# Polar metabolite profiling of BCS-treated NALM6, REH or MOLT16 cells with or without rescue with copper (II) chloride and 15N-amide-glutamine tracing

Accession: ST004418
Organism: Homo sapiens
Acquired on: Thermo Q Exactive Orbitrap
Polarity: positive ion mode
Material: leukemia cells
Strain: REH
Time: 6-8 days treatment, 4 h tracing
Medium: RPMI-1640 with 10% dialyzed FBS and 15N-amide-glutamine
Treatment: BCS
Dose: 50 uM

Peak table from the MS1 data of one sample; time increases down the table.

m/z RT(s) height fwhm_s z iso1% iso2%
155.129 6 7.9e5 6 - - -
181.145 6 2.0e5 15 - - -
238.130 6 1.6e5 9 - - -
86.084 9 5.1e5 15 - - -
163.051 13 7.8e4 77 - - -
124.083 28 5.3e5 20 - - -
99.068 28 1.1e5 26 - - -
118.086 30 8.0e5 33 - - -
154.990 30 6.1e5 78 - - -
124.051 30 3.8e5 23 - - -
98.074 30 1.1e5 17 - - -
164.118 30 1.1e5 21 - - -
175.123 30 8.4e4 87 - - -
205.086 30 8.3e4 23 - - -
171.077 30 7.8e4 32 - - -
302.243 34 8.2e4 18 - - -
210.099 36 1.5e5 53 - - -
180.077 36 1.3e5 8 - - -
166.061 36 1.0e5 36 - - -
245.114 36 8.8e4 30 - - -
149.071 36 8.5e4 15 - - -
234.098 36 8.3e4 47 - - -
211.083 36 8.2e4 44 - - -
263.161 36 8.2e4 11 - - -
143.118 36 7.8e4 32 - - -
152.093 36 7.7e4 11 - - -
136.087 37 7.2e5 57 - - -
111.079 37 8.8e4 66 - - -
290.268 45 8.2e4 65 - - -
118.061 45 8.0e4 65 - - -
182.129 49 9.2e4 29 - - -
213.135 49 9.2e4 23 - - -
239.114 49 7.8e4 9 - - -
124.092 51 5.5e5 26 - - -
124.051 51 4.0e5 20 - - -
124.083 51 3.6e5 15 - - -
238.199 51 8.5e4 45 - - -
98.047 58 1.3e5 12 - - -
237.196 63 4.4e5 83 - - -
118.086 64 7.4e5 12 - - -
